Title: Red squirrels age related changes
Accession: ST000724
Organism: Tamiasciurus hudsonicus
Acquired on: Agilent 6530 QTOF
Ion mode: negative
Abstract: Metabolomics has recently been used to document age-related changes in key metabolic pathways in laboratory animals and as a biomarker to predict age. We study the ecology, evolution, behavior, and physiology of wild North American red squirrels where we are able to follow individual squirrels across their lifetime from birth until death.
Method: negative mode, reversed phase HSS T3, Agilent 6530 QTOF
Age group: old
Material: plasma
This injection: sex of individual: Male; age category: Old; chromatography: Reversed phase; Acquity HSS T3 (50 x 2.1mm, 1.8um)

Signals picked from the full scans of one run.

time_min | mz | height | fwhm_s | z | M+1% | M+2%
25.65 | 203.972 | 2.3e3 | 32 | 1 | 21 | -
25.65 | 164.917 | 1.7e3 | 3 | - | - | -
25.65 | 415.225 | 1.4e3 | 47 | - | - | -
25.65 | 652.487 | 1.3e3 | 9 | - | - | -
25.66 | 898.581 | 2.0e3 | 7 | - | - | -
25.66 | 976.585 | 1.9e3 | 4 | 1 | 50 | -
25.66 | 710.503 | 1.5e3 | 5 | - | - | -
25.66 | 899.573 | 1.3e3 | 3 | - | - | -
25.67 | 908.600 | 5.5e3 | 4 | 1 | 52 | 19
25.67 | 614.528 | 4.7e3 | 6 | 1 | 43 | 46
25.68 | 624.557 | 5.1e3 | 5 | 1 | 49 | -
25.68 | 829.643 | 3.3e3 | 8 | - | - | -
25.68 | 968.582 | 2.9e3 | 17 | - | - | -
25.69 | 820.551 | 5.6e3 | 5 | 1 | 56 | -
25.69 | 890.566 | 2.7e3 | 18 | 1 | 49 | 46
25.70 | 962.564 | 1.3e3 | 14 | 1 | 57 | 32
25.71 | 919.556 | 2.6e3 | 8 | 1 | 40 | -
25.72 | 852.489 | 2.3e3 | 6 | 1 | 59 | -
25.73 | 904.546 | 1.4e3 | 10 | - | - | -
25.74 | 990.753 | 2.7e3 | 6 | 1 | 71 | 28
25.74 | 147.926 | 1.9e3 | 8 | - | - | -
25.74 | 714.542 | 1.3e3 | 6 | 1 | 52 | 65
25.75 | 918.553 | 4.0e3 | 9 | - | - | -
25.75 | 794.569 | 2.0e3 | 6 | 1 | 67 | -
25.75 | 812.535 | 1.6e3 | 8 | - | - | -
25.75 | 860.543 | 1.3e3 | 21 | - | - | -
25.76 | 882.619 | 3.2e3 | 17 | 1 | 55 | -
25.78 | 847.466 | 1.9e3 | 4 | 1 | 57 | 66
25.78 | 828.486 | 5.5e3 | 5 | 1 | 57 | -
25.78 | 884.605 | 3.2e3 | 11 | - | - | -
25.78 | 885.573 | 2.4e3 | 12 | - | - | -
25.78 | 767.604 | 2.0e3 | 4 | - | - | -
25.78 | 811.487 | 1.5e3 | 4 | - | - | -
25.79 | 859.538 | 2.5e3 | 17 | - | - | -
25.80 | 891.568 | 1.3e3 | 11 | 1 | 88 | -
25.81 | 786.520 | 1.8e3 | 7 | 1 | 57 | 64
25.82 | 864.536 | 2.1e3 | 4 | - | - | -
25.83 | 923.647 | 5.4e3 | 6 | 1 | 56 | 21
25.83 | 845.630 | 4.5e3 | 6 | - | - | -
25.83 | 941.605 | 1.9e3 | 7 | 1 | 68 | -
25.84 | 847.624 | 2.3e3 | 7 | - | - | -
25.84 | 969.583 | 1.5e3 | 18 | - | - | -
25.85 | 173.926 | 7.4e3 | 22 | - | - | -
25.85 | 131.047 | 1.9e3 | 38 | - | - | -
25.85 | 991.633 | 1.6e3 | 7 | 1 | 78 | -
25.86 | 173.958 | 4.1e3 | 22 | - | - | -
25.86 | 830.594 | 2.1e3 | 17 | 1 | 56 | -
25.86 | 866.626 | 1.7e3 | 7 | 1 | 56 | -
25.86 | 913.618 | 1.5e3 | 6 | - | - | -
25.87 | 102.943 | 2.0e3 | 3 | - | - | -
25.88 | 778.576 | 6.6e3 | 6 | 1 | 51 | 18
25.88 | 846.599 | 2.3e3 | 4 | - | - | -
25.88 | 348.953 | 1.5e3 | 11 | - | - | -
25.90 | 875.675 | 1.6e3 | 4 | - | - | -
25.90 | 226.979 | 1.5e3 | 12 | - | - | -
25.90 | 842.633 | 1.3e3 | 3 | - | - | -
25.93 | 395.390 | 3.6e3 | 5 | 1 | 28 | -
25.93 | 885.603 | 2.4e3 | 5 | 1 | 49 | -
25.93 | 804.604 | 1.5e3 | 7 | - | - | -
25.93 | 568.346 | 1.4e3 | 6 | 1 | 51 | -
25.93 | 776.559 | 1.3e3 | 6 | 1 | 50 | -
25.93 | 870.626 | 1.6e3 | 9 | - | - | -
25.94 | 817.640 | 6.0e3 | 7 | 1 | 48 | 16
25.94 | 754.573 | 1.5e3 | 7 | - | - | -
25.95 | 807.612 | 1.7e3 | 8 | 1 | 47 | 54
25.96 | 637.505 | 2.4e3 | 6 | 1 | 45 | 13
25.98 | 820.569 | 1.4e3 | 12 | - | - | -
25.99 | 848.595 | 5.3e3 | 12 | 1 | 54 | 52
25.99 | 944.574 | 2.0e3 | 8 | - | - | -
25.99 | 197.808 | 1.7e3 | 30 | - | - | -
25.99 | 770.568 | 1.5e3 | 16 | - | - | -
26.00 | 994.596 | 3.2e3 | 13 | 1 | 57 | -
26.00 | 916.582 | 2.8e3 | 14 | 1 | 59 | 58
26.00 | 164.918 | 1.8e3 | 14 | - | - | -
26.01 | 207.923 | 2.7e3 | 22 | - | - | -
26.01 | 984.566 | 1.7e3 | 14 | 1 | 54 | -
26.02 | 362.946 | 2.7e3 | 23 | 1 | 38 | -
26.02 | 207.836 | 2.3e3 | 38 | - | - | -
26.02 | 945.571 | 1.6e3 | 12 | 1 | 43 | -
26.02 | 195.811 | 1.5e3 | 11 | - | - | -
26.04 | 882.623 | 3.0e3 | 7 | 1 | 62 | -
26.04 | 205.840 | 2.5e3 | 37 | - | - | -
26.07 | 690.581 | 1.6e3 | 7 | 1 | 45 | 52
26.07 | 786.551 | 1.4e3 | 8 | 1 | 80 | 27
26.07 | 195.813 | 1.4e3 | 19 | - | - | -
26.07 | 794.562 | 1.3e3 | 7 | 1 | 60 | -
26.07 | 834.588 | 1.3e3 | 6 | - | - | -
26.08 | 843.654 | 5.1e3 | 8 | 1 | 50 | 18
26.08 | 911.642 | 1.7e3 | 5 | 1 | 57 | -
26.08 | 352.917 | 1.6e3 | 36 | - | - | -
26.08 | 677.492 | 1.5e3 | 6 | - | - | -
26.08 | 192.928 | 1.9e3 | 22 | - | - | -
26.08 | 885.556 | 1.5e3 | 11 | - | - | -
26.09 | 846.618 | 1.4e3 | 6 | - | - | -
26.10 | 830.600 | 1.7e3 | 25 | - | - | -
26.10 | 162.840 | 1.3e3 | 17 | - | - | -
26.12 | 660.571 | 4.4e3 | 6 | 1 | 43 | 46
26.12 | 842.627 | 2.7e3 | 11 | - | - | -
26.12 | 670.600 | 2.3e3 | 6 | 1 | 53 | 18
26.12 | 159.946 | 1.6e3 | 6 | - | - | -
